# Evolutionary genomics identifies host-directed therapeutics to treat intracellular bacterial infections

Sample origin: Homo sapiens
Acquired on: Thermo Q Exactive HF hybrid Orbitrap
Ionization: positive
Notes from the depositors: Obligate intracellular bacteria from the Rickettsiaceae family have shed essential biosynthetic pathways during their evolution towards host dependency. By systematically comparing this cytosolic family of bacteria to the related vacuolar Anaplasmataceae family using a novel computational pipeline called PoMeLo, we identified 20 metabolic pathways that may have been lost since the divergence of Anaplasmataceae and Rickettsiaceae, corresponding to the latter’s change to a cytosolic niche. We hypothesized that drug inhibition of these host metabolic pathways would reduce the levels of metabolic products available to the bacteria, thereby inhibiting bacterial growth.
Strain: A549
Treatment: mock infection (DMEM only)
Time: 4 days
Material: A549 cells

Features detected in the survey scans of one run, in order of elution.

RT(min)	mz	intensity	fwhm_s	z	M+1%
6.18	847.6414	4.4e6	5	-	-
6.18	888.6493	2.2e6	8	1	61
6.18	1552.1887	2.0e6	2	-	-
6.18	484.2826	1.7e6	5	-	-
6.18	1523.1266	4.2e6	5	-	-
6.18	678.5448	3.1e6	5	-	-
6.18	1446.0928	2.4e6	6	1	102
6.18	1590.1852	1.6e6	5	1	91
6.18	868.6087	1.5e6	3	-	-
6.18	1460.1179	1.5e6	4	-	-
6.18	874.6686	1.0e6	3	-	-
6.18	502.2932	8.7e5	4	-	-
6.19	1430.0952	6.1e6	6	1	86
6.19	1538.2089	2.4e6	3	-	-
6.19	1485.1136	2.2e6	5	1	78
6.20	846.6378	9.7e6	5	-	-
6.20	1457.1092	5.7e6	6	-	-
6.20	1574.2098	5.4e6	3	1	103
6.20	741.5628	4.9e6	7	-	-
6.20	611.5400	4.5e6	5	1	44
6.20	1531.1293	1.7e6	3	-	-
6.20	834.6383	1.3e6	4	-	-
6.20	774.5437	1.3e6	6	-	-
6.20	603.5346	1.2e6	5	-	-
6.20	1464.1364	8.7e6	4	1	68
6.20	863.7221	1.3e6	3	-	-
6.21	1480.1113	9.4e6	5	1	98
6.21	1522.1224	4.4e6	6	-	-
6.21	1508.2087	3.2e6	5	1	115
6.21	784.5834	2.7e6	4	-	-
6.21	762.9902	1.7e6	3	-	-
6.21	1512.1819	1.7e6	5	-	-
6.21	1548.1487	1.4e6	2	-	-
6.21	752.9354	1.1e6	3	-	-
6.22	1534.2185	9.5e6	5	1	93
6.22	684.5574	6.2e6	5	1	42
6.22	782.5696	6.0e6	5	-	-
6.22	746.5664	5.2e6	3	-	-
6.22	1532.1723	4.1e6	5	1	81
6.22	587.5408	2.2e6	3	-	-
